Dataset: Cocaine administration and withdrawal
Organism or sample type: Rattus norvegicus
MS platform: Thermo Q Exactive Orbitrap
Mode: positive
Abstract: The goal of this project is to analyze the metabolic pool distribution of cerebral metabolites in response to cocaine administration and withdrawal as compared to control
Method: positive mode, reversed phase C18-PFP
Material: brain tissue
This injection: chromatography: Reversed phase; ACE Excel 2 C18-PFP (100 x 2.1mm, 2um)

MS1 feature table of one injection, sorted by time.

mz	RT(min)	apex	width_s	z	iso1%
230.1	3.78	5.3e4	4	-	-
271.9	3.78	4.3e4	3	-	-
216.2	3.78	3.6e4	8	-	-
231.2	3.78	2.7e4	4	-	-
340.3	3.79	6.2e4	2	-	-
929.9	3.79	5.9e4	3	1	40
657.2	3.79	3.0e4	2	-	-
878.9	3.79	3.0e4	2	-	-
945.8	3.79	2.9e4	2	-	-
893.8	3.79	2.8e4	6	1	90
526.4	3.79	2.7e4	6	-	-
228.1	3.80	5.1e4	3	-	-
606.4	3.80	5.1e4	6	1	29
875.2	3.80	5.0e4	4	-	-
211.1	3.80	3.6e4	5	-	-
868.4	3.80	3.3e4	4	-	-
455.4	3.80	2.9e4	2	-	-
881.8	3.80	2.8e4	4	-	-
866.3	3.80	2.8e4	3	1	55
902.6	3.80	2.7e4	2	-	-
468.0	3.80	7.7e4	3	-	-
859.1	3.80	5.4e4	4	-	-
874.9	3.80	5.1e4	3	1	64
460.3	3.80	3.7e4	3	-	-
316.2	3.80	3.7e4	4	-	-
890.2	3.80	3.0e4	4	1	78
857.6	3.81	8.3e4	2	-	-
458.8	3.81	7.4e4	2	-	-
952.7	3.81	6.3e4	3	1	27
469.9	3.81	5.7e4	3	-	-
351.1	3.81	4.2e4	2	-	-
450.2	3.81	4.2e4	2	1	39
870.5	3.81	3.5e4	2	-	-
864.1	3.81	3.3e4	3	1	58
869.4	3.81	3.0e4	2	-	-
779.7	3.82	7.3e4	2	1	23
206.2	3.82	7.1e4	3	-	-
857.4	3.82	7.1e4	3	-	-
317.3	3.82	5.8e4	4	-	-
714.7	3.82	5.7e4	4	-	-
